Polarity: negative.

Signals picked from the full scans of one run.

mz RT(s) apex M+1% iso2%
114.942 661 1.8e1 - -
127.934 662 1.1e1 - -
114.938 662 2.4e1 - -
206.979 663 1.9e1 - -
125.884 663 6.6e0 - -
272.793 663 1.9e1 - -
418.979 664 1.0e1 - -
134.991 664 1.2e1 - -
423.251 664 7.1e0 - -
143.999 664 5.1e0 - -
206.973 665 1.4e1 - -
300.885 665 5.1e0 - -
103.921 665 1.5e1 - -
171.938 665 9.1e0 - -
274.792 665 6.1e0 - -
218.868 667 1.1e1 - -
144.928 668 3.7e1 - -
485.298 668 1.0e1 - -
117.933 668 5.2e1 - -
174.878 669 2.0e1 - -
103.925 669 1.4e1 - -
317.791 669 6.1e0 - -
229.026 669 6.0e0 - -
172.873 669 1.7e1 - -
129.932 670 6.9e0 - -
146.946 670 2.2e1 - -
272.788 670 1.6e1 - -
187.855 670 1.3e1 - -
162.993 671 1.2e1 - -
145.926 671 1.4e1 - -
297.159 671 1.1e1 - -
200.859 672 1.8e1 - -
118.997 672 1.1e1 - -
125.878 672 8.1e0 - -
113.926 672 7.1e0 - -
215.874 673 6.6e0 - -
201.866 673 7.1e0 - -
144.925 674 3.6e1 - -
135.900 674 7.4e0 - -
245.802 674 7.2e0 - -
200.867 676 1.5e1 - -
339.192 676 1.2e1 - -
288.795 676 7.4e0 - -
155.869 676 7.1e0 - -
171.877 676 6.1e0 - -
114.940 676 2.2e1 - -
197.857 676 6.7e0 - -
112.993 677 9.5e0 - -
433.706 677 5.1e0 - -
564.334 677 8.1e0 - -
162.987 678 1.5e1 - -
178.979 678 6.1e0 - -
476.287 678 6.1e0 - -
187.853 679 1.4e1 - -
134.898 680 2.2e1 - -
118.934 680 1.7e1 - -
118.993 680 6.1e0 - -
485.280 681 1.4e1 - -
114.937 681 2.1e1 - -
104.931 682 1.0e1 - -
197.860 683 5.7e0 - -
125.932 683 3.8e1 - -
113.927 683 9.1e0 - -
110.948 683 7.1e0 - -
127.940 683 6.6e0 - -
287.776 684 1.1e1 - -
128.930 685 6.1e0 - -
144.926 686 4.8e1 - -
146.942 686 2.6e1 - -
405.265 686 1.1e1 - -
134.898 687 2.6e1 - -
172.867 687 1.8e1 - -
505.262 688 2.5e1 - -
272.795 688 1.9e1 - -
297.161 688 2.4e1 - -
101.940 688 1.5e1 - -
187.850 689 8.7e0 - -
137.012 689 3.3e1 - -
200.862 689 1.6e1 - -
135.900 689 7.1e0 - -
206.980 690 2.5e1 - -
134.994 690 1.1e1 - -
265.153 691 4.9e1 - -
134.990 691 1.1e1 - -
287.789 691 9.1e0 - -
183.018 691 1.5e1 - -
621.451 691 7.5e0 - -
505.261 692 2.7e1 - -
405.272 692 1.0e1 - -
262.866 692 8.1e0 - -
127.932 692 7.1e0 - -
125.935 693 3.1e1 - -
118.932 693 2.4e1 - -
118.997 693 9.1e0 - -
297.157 693 2.2e1 - -
506.267 694 7.1e0 - -
288.786 695 6.4e0 - -
117.934 695 4.6e1 - -
618.944 695 6.1e0 - -
101.936 696 2.1e1 - -
114.940 696 1.8e1 - -
112.988 696 1.4e1 - -
103.922 697 1.3e1 - -
125.934 698 3.5e1 - -
272.795 698 2.0e1 - -
184.871 698 6.1e0 - -
175.880 699 6.9e0 - -
273.799 699 8.1e0 - -
266.146 699 8.1e0 - -
186.876 699 5.1e0 - -
200.864 700 2.2e1 - -
173.877 700 2.1e1 - -
136.897 701 1.3e1 - -
112.990 701 1.3e1 - -
190.927 701 9.1e0 - -
134.900 702 3.2e1 - -
127.934 702 1.1e1 - -
262.861 702 1.1e1 - -
134.991 702 8.1e0 - -
405.278 703 1.5e1 - -
197.864 703 1.3e1 - -
174.868 704 2.6e1 - -
118.994 704 1.0e1 - -
113.933 704 8.2e0 - -
153.875 704 5.1e0 - -
217.864 704 1.2e1 - -
136.894 704 1.1e1 - -
102.951 705 3.8e1 - -
103.926 705 2.0e1 - -
172.868 705 1.8e1 - -
175.879 705 9.1e0 - -
103.921 706 1.3e1 - -
189.858 706 8.0e0 - -
171.883 706 5.1e0 - -
187.857 706 1.2e1 - -
117.931 707 5.0e1 - -
265.155 707 4.2e1 - -
297.154 707 2.4e1 - -
101.931 707 1.4e1 - -
343.716 707 6.1e0 - -
405.273 707 1.4e1 - -
134.899 708 2.1e1 - -
162.987 708 1.6e1 - -
273.796 708 7.4e0 - -
154.946 708 5.1e0 - -
339.203 708 7.5e0 - -
183.016 709 1.3e1 - -
135.905 709 8.6e0 - -
146.938 709 2.3e1 - -
312.163 709 5.1e0 - -
178.985 710 1.1e1 - -
187.987 710 5.1e0 - -
505.257 710 2.1e1 - -
113.931 710 1.2e1 - -
172.871 711 2.0e1 - -
184.877 711 5.1e0 - -
265.157 712 4.6e1 - -
174.870 712 2.1e1 - -
127.931 712 6.1e0 - -
199.857 713 2.5e1 - -
190.928 713 1.2e1 - -
101.942 713 1.7e1 - -
217.872 714 1.3e1 - -
112.989 714 1.1e1 - -
144.927 714 4.6e1 - -
127.875 715 6.1e0 - -
102.951 715 2.9e1 - -
154.940 716 6.1e0 - -
118.992 716 6.1e0 - -
134.899 717 2.9e1 - -
114.938 717 2.6e1 - -
101.935 717 2.5e1 - -
216.856 717 1.5e1 - -
110.946 718 8.1e0 - -
145.931 718 1.7e1 - -
187.854 718 1.1e1 - -
104.933 718 7.1e0 - -
272.797 719 2.7e1 - -
200.864 719 1.8e1 - -
215.869 719 7.1e0 - -
540.332 719 6.1e0 - -
199.854 720 3.5e1 - -
190.932 720 1.1e1 - -
169.882 720 6.1e0 - -
187.859 722 1.3e1 - -
103.922 722 1.4e1 - -
162.986 722 1.2e1 - -
187.983 722 6.1e0 - -
172.869 723 2.1e1 - -
197.865 723 9.7e0 - -
102.948 723 3.2e1 - -
134.898 723 2.8e1 - -
290.775 723 6.1e0 - -
206.977 724 1.3e1 - -
174.872 725 2.1e1 - -
216.860 725 1.9e1 - -
118.933 725 2.1e1 - -
368.989 725 7.1e0 - -
134.990 726 9.1e0 - -
112.991 726 1.3e1 - -
126.933 726 9.9e0 - -
127.935 726 7.1e0 - -
125.873 726 7.1e0 - -
189.856 727 1.3e1 - -
311.179 727 1.6e1 - -
119.001 727 6.1e0 - -
137.009 728 2.9e1 - -
137.013 728 3.0e1 - -
206.980 729 1.3e1 - -
118.935 729 1.6e1 - -
103.924 729 1.1e1 - -
199.856 730 3.4e1 - -
174.869 730 1.7e1 - -
102.952 731 2.7e1 - -
486.290 732 7.1e0 - -
162.987 732 1.7e1 - -
118.999 732 9.1e0 - -
200.862 733 2.2e1 - -
101.936 733 2.1e1 - -
145.929 733 1.9e1 - -
198.872 733 1.1e1 - -
127.935 733 9.1e0 - -
352.857 733 6.1e0 - -
114.938 733 2.3e1 - -
134.990 733 1.0e1 - -
102.951 734 3.0e1 - -
273.798 734 1.0e1 - -
128.933 734 7.2e0 - -
691.538 734 9.1e0 - -
272.801 735 2.6e1 - -
118.930 735 1.8e1 - -
190.931 735 1.3e1 - -
830.486 735 5.1e0 - -
145.936 736 1.4e1 - -
126.934 736 6.0e0 - -
163.910 736 5.1e0 - -
144.926 737 5.0e1 - -
485.290 737 2.1e1 - -
173.877 737 1.9e1 - -
168.990 737 7.1e0 - -
216.861 738 1.9e1 - -
172.869 738 1.8e1 - -
183.016 738 9.1e0 - -
445.233 738 3.0e1 - -
170.877 738 7.7e0 - -
406.278 739 7.9e0 - -
190.925 739 7.1e0 - -
145.929 740 1.4e1 - -
368.968 740 5.1e0 - -
200.857 741 2.1e1 - -
819.446 742 9.0e0 - -
134.900 742 3.1e1 - -
146.943 742 2.1e1 - -
172.868 743 1.8e1 - -
405.269 743 1.7e1 - -
136.895 743 1.5e1 - -
216.856 743 1.3e1 - -
297.245 744 6.1e0 - -
144.929 745 3.3e1 - -
445.241 745 2.3e1 - -
118.936 745 1.8e1 - -
183.018 745 1.4e1 - -
465.331 745 8.1e0 - -
311.175 746 2.9e1 - -
206.977 746 1.5e1 - -
208.832 746 8.1e0 - -
151.928 746 6.1e0 - -
110.948 747 7.1e0 - -
118.997 747 1.5e1 - -
136.900 747 8.8e0 - -
451.325 747 8.1e0 - -
183.013 748 1.1e1 - -
162.990 748 9.1e0 - -
118.910 748 7.8e0 - -
513.027 748 5.1e0 - -
125.932 749 4.7e1 - -
137.012 749 3.7e1 - -
126.933 749 1.3e1 - -
101.941 749 1.1e1 - -
112.987 749 1.0e1 - -
113.924 749 7.1e0 - -
173.874 749 2.2e1 - -
145.930 749 1.4e1 - -
125.874 749 7.1e0 - -
174.870 750 3.1e1 - -
637.166 750 1.1e1 - -
134.897 750 2.7e1 - -
123.903 750 6.1e0 - -
190.927 751 1.1e1 - -
134.988 751 7.1e0 - -
114.940 751 2.1e1 - -
477.195 751 8.1e0 - -
229.793 751 6.1e0 - -
113.931 752 1.4e1 - -
645.535 752 5.6e0 - -
173.879 752 1.9e1 - -
272.798 752 1.6e1 - -
698.472 752 6.1e0 - -
101.934 753 2.8e1 - -
287.777 753 7.1e0 - -
405.274 753 2.3e1 - -
169.877 753 7.1e0 - -
162.983 754 1.2e1 - -
102.936 754 1.2e1 - -
189.862 754 9.5e0 - -
127.937 754 9.5e0 - -
119.913 755 5.1e0 - -
485.292 756 2.5e1 - -
216.858 756 2.1e1 - -
103.920 756 8.1e0 - -
110.945 756 7.1e0 - -
144.927 757 3.7e1 - -
174.870 758 2.1e1 - -
135.906 758 6.1e0 - -
445.237 759 4.5e1 - -
114.938 759 2.5e1 - -
112.987 759 1.3e1 - -
218.865 760 1.2e1 - -
145.929 760 1.3e1 - -
485.280 761 3.1e1 - -
145.934 761 1.9e1 - -
190.928 761 9.1e0 - -
128.931 761 8.1e0 - -
144.924 761 3.6e1 - -
183.017 761 1.5e1 - -
113.928 762 1.6e1 - -
206.975 762 1.4e1 - -
168.993 762 6.7e0 - -
199.859 763 3.5e1 - -
102.951 764 3.5e1 - -
146.941 764 1.7e1 - -
134.992 764 1.1e1 - -
201.861 764 1.0e1 - -
429.793 765 9.1e0 - -
112.984 766 1.3e1 - -
174.870 767 2.3e1 - -
216.859 767 2.0e1 - -
145.933 767 1.4e1 - -
101.935 768 1.7e1 - -
197.865 768 7.1e0 - -
272.794 769 2.2e1 - -
206.981 769 1.4e1 - -
113.930 769 9.1e0 - -
485.289 770 2.8e1 - -
691.520 770 9.0e0 - -
142.943 770 8.1e0 - -
103.926 770 7.1e0 - -
299.265 771 2.4e1 - -
174.873 771 2.2e1 - -
178.989 772 6.1e0 - -
187.857 772 1.4e1 - -
112.989 774 1.6e1 - -
190.928 774 6.1e0 - -
144.927 774 4.3e1 - -
312.180 775 1.5e1 - -
446.245 775 7.1e0 - -
299.264 775 2.8e1 - -
183.015 776 1.1e1 - -
272.798 776 2.1e1 - -
216.861 776 1.8e1 - -
145.929 776 1.5e1 - -
102.949 777 3.3e1 - -
134.893 777 2.1e1 - -
146.942 778 1.4e1 - -
206.973 778 1.2e1 - -
123.906 778 6.3e0 - -
176.866 779 1.2e1 - -
134.898 779 2.3e1 - -
199.854 780 3.7e1 - -
477.195 780 7.2e0 - -
481.263 781 1.7e1 - -
263.175 781 1.4e1 - -
162.986 781 1.3e1 - -
117.932 781 6.2e1 - -
144.925 781 4.4e1 - -
206.981 781 1.3e1 - -
173.878 782 1.4e1 - -
274.800 782 1.0e1 - -
311.174 783 5.6e1 - -
114.941 783 2.4e1 - -
645.542 783 9.1e0 - -
486.289 784 1.8e1 - -
112.989 784 1.2e1 - -
485.293 784 5.9e1 - -
299.261 784 3.5e1 - -
190.932 784 7.1e0 - -
299.267 785 4.1e1 - -
134.896 785 2.6e1 - -
127.945 785 6.7e0 - -
169.882 785 9.1e0 - -
279.161 786 8.3e0 - -
136.898 787 1.2e1 - -
477.174 787 8.1e0 - -
445.224 787 8.1e0 - -
198.877 787 6.9e0 - -
101.936 789 2.1e1 - -
518.975 789 1.6e1 - -
162.989 789 1.2e1 - -
114.937 790 2.8e1 - -
114.943 791 2.1e1 - -
